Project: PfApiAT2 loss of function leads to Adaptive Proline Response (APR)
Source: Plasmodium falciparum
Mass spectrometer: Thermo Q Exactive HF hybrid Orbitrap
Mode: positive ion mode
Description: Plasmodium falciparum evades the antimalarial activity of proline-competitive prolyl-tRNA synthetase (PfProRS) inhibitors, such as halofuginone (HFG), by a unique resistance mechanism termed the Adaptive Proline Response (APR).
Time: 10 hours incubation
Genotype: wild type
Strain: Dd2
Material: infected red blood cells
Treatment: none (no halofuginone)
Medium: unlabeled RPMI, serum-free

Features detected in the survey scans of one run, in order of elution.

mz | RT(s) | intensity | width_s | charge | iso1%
182.190 | 287 | 2.2e5 | 9 | - | -
228.268 | 288 | 1.1e6 | 9 | - | -
200.201 | 288 | 9.0e5 | 8 | 1 | 17
350.305 | 288 | 7.1e5 | 10 | - | -
255.028 | 288 | 4.6e5 | 5 | - | -
444.056 | 288 | 4.2e5 | 13 | - | -
71.081 | 288 | 3.5e5 | 6 | - | -
135.042 | 288 | 2.5e5 | 6 | - | -
713.065 | 288 | 2.5e5 | 9 | - | -
157.061 | 288 | 2.2e5 | 6 | - | -
715.062 | 288 | 2.2e5 | 7 | - | -
156.026 | 288 | 2.2e5 | 6 | - | -
136.049 | 288 | 7.3e5 | 6 | - | -
109.084 | 288 | 6.0e5 | 11 | - | -
214.079 | 288 | 3.0e5 | 2 | - | -
499.057 | 288 | 2.5e5 | 5 | - | -
214.100 | 289 | 3.1e5 | 7 | - | -
214.079 | 289 | 2.7e5 | 5 | - | -
669.179 | 289 | 2.9e5 | 1 | - | -
144.174 | 289 | 2.4e5 | 7 | - | -
239.149 | 289 | 8.6e5 | 12 | 1 | 12
178.048 | 289 | 3.5e5 | 7 | - | -
367.237 | 289 | 3.2e5 | 2 | - | -
177.043 | 289 | 2.7e5 | 5 | - | -
137.045 | 290 | 2.3e6 | 1 | - | -
74.024 | 290 | 2.2e6 | 2 | 1 | 3
298.310 | 291 | 1.2e6 | 8 | 1 | 23
102.128 | 291 | 1.2e6 | 7 | - | -
164.056 | 291 | 5.8e5 | 5 | - | -
144.138 | 291 | 2.7e5 | 9 | - | -
124.087 | 292 | 1.5e6 | 7 | - | -
151.058 | 292 | 4.3e5 | 6 | - | -
135.048 | 292 | 1.5e6 | 2 | - | -
83.060 | 292 | 5.0e5 | 10 | - | -
122.097 | 292 | 6.5e5 | 5 | - | -
134.040 | 292 | 2.9e5 | 3 | - | -
261.130 | 292 | 2.6e5 | 8 | - | -
74.024 | 293 | 9.5e5 | 2 | - | -
146.154 | 293 | 6.1e5 | 8 | - | -
158.096 | 293 | 5.1e5 | 3 | 1 | 12
